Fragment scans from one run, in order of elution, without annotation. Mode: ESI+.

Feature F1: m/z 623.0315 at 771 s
289.943 6
331.954 10
351.961 8
393.971 20
413.977 14
415.974 13
455.988 18
457.984 5
475.993 22
477.990 34
540.006 93
541.009 12
558.017 32
623.032 100

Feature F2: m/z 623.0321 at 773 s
289.944 6
331.955 11
351.960 8
393.971 22
413.977 13
415.972 13
455.987 18
457.984 7
475.994 22
477.990 36
540.006 95
541.008 11
558.017 35
623.032 100

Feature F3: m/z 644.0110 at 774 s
120.004 7
148.034 7
326.834 6
386.794 6
419.800 6
518.013 6
540.002 6
540.996 6
582.010 8
601.589 6
602.020 49
622.026 25
639.968 6
644.009 100

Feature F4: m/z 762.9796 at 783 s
540.006 25
602.025 75
603.030 10
675.954 10
677.962 100
678.969 11
693.958 9
694.973 8
695.975 95
696.977 17
711.967 9
721.948 50
739.964 57
740.966 15

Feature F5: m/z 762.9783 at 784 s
477.990 11
519.989 12
540.006 35
602.024 58
603.025 13
675.958 11
677.962 86
678.966 13
693.970 14
695.973 100
696.970 24
721.956 50
739.969 64
740.964 11

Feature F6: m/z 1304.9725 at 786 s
125.995 3
622.030 21
683.947 10
685.959 5
701.962 100
702.965 11
703.969 44
704.961 4
705.967 4
711.952 8
724.964 7
1304.981 28

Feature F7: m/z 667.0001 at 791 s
145.050 8
240.095 9
355.070 9
356.070 9
359.035 9
418.991 12
477.992 9
540.005 21
582.015 8
602.025 42
603.019 9
622.029 100
622.086 10
623.034 10

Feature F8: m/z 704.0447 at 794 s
602.027 29
622.036 22
644.013 100
645.014 25
646.024 7
657.980 5

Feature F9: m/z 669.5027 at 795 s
133.965 6
225.044 6
225.988 6
457.974 6
467.903 7
477.994 6
520.003 11
540.004 38
582.020 11
602.022 62
622.031 100
623.028 28
624.044 8
648.997 16

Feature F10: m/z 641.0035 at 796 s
421.291 5
536.200 6
540.013 9
556.733 5
602.023 100
603.025 13
622.026 8
641.002 10

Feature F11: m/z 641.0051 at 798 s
455.979 8
518.000 9
539.994 7
549.617 8
582.010 10
602.024 100
603.036 13
622.019 15

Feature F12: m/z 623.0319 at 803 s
289.944 6
331.954 10
351.962 9
393.971 21
413.976 14
415.973 13
455.988 17
457.983 6
475.993 20
477.990 37
540.006 94
541.009 11
558.017 31
623.032 100

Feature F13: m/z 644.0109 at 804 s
307.990 5
540.034 5
602.024 44
603.020 5
644.010 100

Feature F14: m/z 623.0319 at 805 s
289.944 6
331.954 11
351.960 8
393.971 20
413.976 13
415.973 13
455.987 19
457.982 5
475.994 20
477.990 36
540.006 97
541.008 11
558.017 33
623.032 100

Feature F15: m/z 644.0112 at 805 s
168.005 5
287.920 5
290.930 5
516.114 5
522.000 6
538.010 5
540.000 5
549.688 7
562.030 6
602.023 33
603.042 8
639.981 13
644.008 100

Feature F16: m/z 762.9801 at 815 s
502.009 13
540.006 30
602.026 49
603.031 14
622.028 10
677.962 59
678.965 18
695.975 100
696.982 14
711.972 14
721.951 48
722.961 16
739.964 64
740.962 12

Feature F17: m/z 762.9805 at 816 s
477.987 11
540.005 27
602.025 43
622.049 12
675.958 12
677.964 83
678.958 15
693.965 24
695.975 100
696.972 14
721.956 40
722.971 12
739.965 42
740.986 10

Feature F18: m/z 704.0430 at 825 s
378.859 4
582.014 7
602.024 18
603.016 4
622.030 9
644.013 100
645.013 10
646.011 4
685.968 5

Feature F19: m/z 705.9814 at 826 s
144.987 5
291.940 5
478.009 5
496.987 7
518.003 6
582.020 8
591.265 6
602.021 50
603.033 12
620.700 5
622.026 24
644.012 100
685.968 9
705.977 26

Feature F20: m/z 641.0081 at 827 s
268.997 5
279.982 7
602.027 100
603.029 16
637.978 8

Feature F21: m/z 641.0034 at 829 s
177.923 6
404.808 7
540.015 6
542.015 9
568.811 6
582.012 14
602.023 100
603.018 22
604.029 6
637.972 11
641.008 13

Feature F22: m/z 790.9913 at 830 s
151.010 7
168.042 9
169.057 6
540.007 16
602.018 15
622.037 15
644.014 18
665.456 10
711.926 31
727.945 6
729.938 100
730.939 9
747.944 23
752.967 11

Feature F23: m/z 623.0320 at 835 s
289.944 6
331.954 10
351.960 8
393.971 21
413.977 14
415.972 13
455.987 19
457.984 6
475.993 23
477.989 37
540.006 99
541.009 12
558.015 34
623.032 100

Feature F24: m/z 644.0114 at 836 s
145.992 4
496.664 6
518.045 5
540.006 12
542.007 5
602.027 40
603.019 16
622.027 13
639.961 4
644.009 100

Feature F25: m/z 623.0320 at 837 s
289.944 7
331.954 12
351.961 8
393.971 20
413.977 13
415.973 13
455.987 21
457.982 6
475.993 20
477.990 36
540.006 100
541.009 13
558.017 33
623.031 100

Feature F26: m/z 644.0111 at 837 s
249.954 6
317.115 5
393.997 7
487.173 5
509.947 5
518.007 12
538.023 8
542.006 6
582.008 10
602.026 50
603.033 9
617.964 13
644.009 100

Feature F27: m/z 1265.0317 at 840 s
622.018 12
644.011 100
645.013 24
646.016 4
921.849 3
1123.401 3

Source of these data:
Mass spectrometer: maXis
Method: positive ESI, C18, maXis qTOF
Run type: blank
Dataset: BileAcid - AnimalExtracts 88 positive
Accession: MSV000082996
